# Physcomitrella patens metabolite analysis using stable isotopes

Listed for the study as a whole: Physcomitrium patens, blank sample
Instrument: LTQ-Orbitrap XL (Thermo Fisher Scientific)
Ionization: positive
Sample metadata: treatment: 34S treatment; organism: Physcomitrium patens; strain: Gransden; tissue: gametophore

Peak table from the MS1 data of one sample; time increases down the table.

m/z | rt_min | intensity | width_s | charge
486.097 | 37.04 | 2.0e4 | 12 | -
474.249 | 37.04 | 1.8e4 | 11 | -
504.095 | 37.04 | 1.8e4 | 12 | -
432.247 | 37.07 | 1.4e5 | 14 | 1
432.227 | 37.07 | 1.2e5 | 14 | 1
489.227 | 37.07 | 6.6e4 | 9 | 1
432.257 | 37.07 | 6.5e4 | 10 | 1
818.412 | 37.07 | 5.8e4 | 9 | 1
369.170 | 37.07 | 5.7e4 | 12 | 1
387.171 | 37.07 | 3.6e4 | 10 | 1
221.053 | 37.07 | 3.0e4 | 12 | -
432.200 | 37.07 | 2.8e4 | 18 | 1
433.224 | 37.07 | 2.6e4 | 10 | -
387.191 | 37.07 | 2.5e4 | 10 | -
404.197 | 37.07 | 2.3e4 | 10 | -
404.218 | 37.07 | 2.0e4 | 10 | -
432.196 | 37.10 | 3.0e4 | 12 | 1
432.267 | 37.13 | 4.2e4 | 14 | 1
432.211 | 37.13 | 4.1e4 | 14 | -
432.278 | 37.13 | 2.6e4 | 18 | -
294.258 | 37.16 | 3.3e4 | 11 | -
294.271 | 37.19 | 3.2e4 | 18 | -
294.254 | 37.19 | 3.1e4 | 10 | -
266.233 | 37.22 | 9.1e4 | 18 | 1
322.295 | 37.22 | 2.6e4 | 20 | 1
322.259 | 37.22 | 1.7e4 | 12 | -
173.154 | 37.26 | 3.2e4 | 20 | -
451.260 | 37.29 | 1.8e4 | 229 | -
318.185 | 37.33 | 2.4e4 | 288 | -
617.420 | 37.45 | 1.3e5 | 14 | 1
264.245 | 37.49 | 1.7e4 | 10 | -
292.276 | 37.53 | 3.6e4 | 12 | 1
417.315 | 37.53 | 3.3e4 | 41 | 1
424.241 | 37.70 | 2.5e4 | 236 | -
299.252 | 37.78 | 2.7e4 | 10 | -
370.226 | 37.78 | 1.9e4 | 239 | -
818.412 | 37.99 | 2.6e4 | 10 | 1
404.207 | 37.99 | 2.2e4 | 14 | 1
270.254 | 38.07 | 1.1e5 | 12 | 1
298.285 | 38.07 | 8.5e4 | 12 | 1
802.440 | 38.11 | 2.2e4 | 236 | -
520.355 | 38.23 | 7.8e4 | 70 | 1
361.343 | 38.23 | 1.8e4 | 13 | -
364.342 | 38.53 | 2.5e4 | 31 | 1
724.448 | 38.57 | 3.6e4 | 10 | 1
696.417 | 38.57 | 3.3e4 | 13 | 1
679.390 | 38.57 | 2.0e4 | 13 | -
444.300 | 38.57 | 1.8e4 | 33 | 1
357.217 | 38.66 | 1.1e5 | 13 | 1
256.300 | 38.74 | 6.9e4 | 12 | 1
387.180 | 38.78 | 2.3e4 | 15 | 1
330.264 | 38.95 | 1.8e4 | 28 | 1
195.088 | 39.07 | 1.5e5 | 375 | -
361.343 | 39.12 | 1.9e4 | 13 | -
615.405 | 39.16 | 5.3e4 | 21 | 1
292.248 | 39.16 | 3.4e4 | 16 | -
408.259 | 39.20 | 6.6e4 | 16 | 1
1133.679 | 39.29 | 3.8e4 | 24 | 3
330.337 | 39.33 | 3.1e4 | 11 | -
327.008 | 39.38 | 2.3e4 | 21 | -
329.005 | 39.38 | 2.3e4 | 18 | -
502.293 | 39.42 | 3.4e4 | 13 | 1
534.364 | 39.47 | 3.2e4 | 13 | 1
506.333 | 39.47 | 2.6e4 | 21 | 1
182.985 | 39.55 | 9.1e4 | 186 | 1
154.119 | 39.60 | 1.3e5 | 62 | -
520.340 | 39.60 | 1.2e5 | 13 | 1
432.238 | 39.60 | 7.4e4 | 13 | 1
390.111 | 39.68 | 3.1e4 | 450 | -
544.340 | 39.72 | 7.1e4 | 13 | 1
275.201 | 39.77 | 2.9e4 | 13 | -
327.283 | 39.81 | 4.8e4 | 10 | -
561.415 | 39.81 | 2.1e4 | 36 | 1
420.314 | 39.81 | 2.0e4 | 187 | -
599.410 | 39.85 | 9.0e4 | 41 | 1
408.369 | 39.85 | 3.4e4 | 33 | 1
488.326 | 39.85 | 2.7e4 | 31 | -
1160.637 | 39.85 | 2.4e4 | 23 | 2
454.368 | 39.90 | 6.4e4 | 10 | 1
300.253 | 39.90 | 2.1e4 | 18 | -
502.293 | 39.94 | 3.0e4 | 10 | 1
385.310 | 39.98 | 1.8e4 | 36 | 1
509.187 | 40.02 | 2.0e4 | 507 | -
960.663 | 40.02 | 1.9e4 | 353 | -
517.388 | 40.11 | 9.7e4 | 54 | 1
700.448 | 40.11 | 2.8e4 | 13 | 1
672.417 | 40.11 | 2.5e4 | 13 | 1
406.335 | 40.11 | 2.5e4 | 238 | -
655.390 | 40.11 | 2.0e4 | 13 | -
352.306 | 40.15 | 2.2e4 | 23 | 1
350.254 | 40.24 | 1.4e5 | 13 | 1
508.189 | 40.24 | 7.6e4 | 513 | 1
544.340 | 40.24 | 6.7e4 | 13 | 1
520.341 | 40.24 | 2.2e4 | 10 | -
389.112 | 40.28 | 1.3e5 | 680 | -
279.126 | 40.41 | 5.4e4 | 637 | -
231.153 | 40.45 | 2.4e4 | 16 | -
391.109 | 40.45 | 2.1e4 | 468 | -
215.158 | 40.49 | 9.8e4 | 13 | 1
432.238 | 40.49 | 9.2e4 | 13 | 1
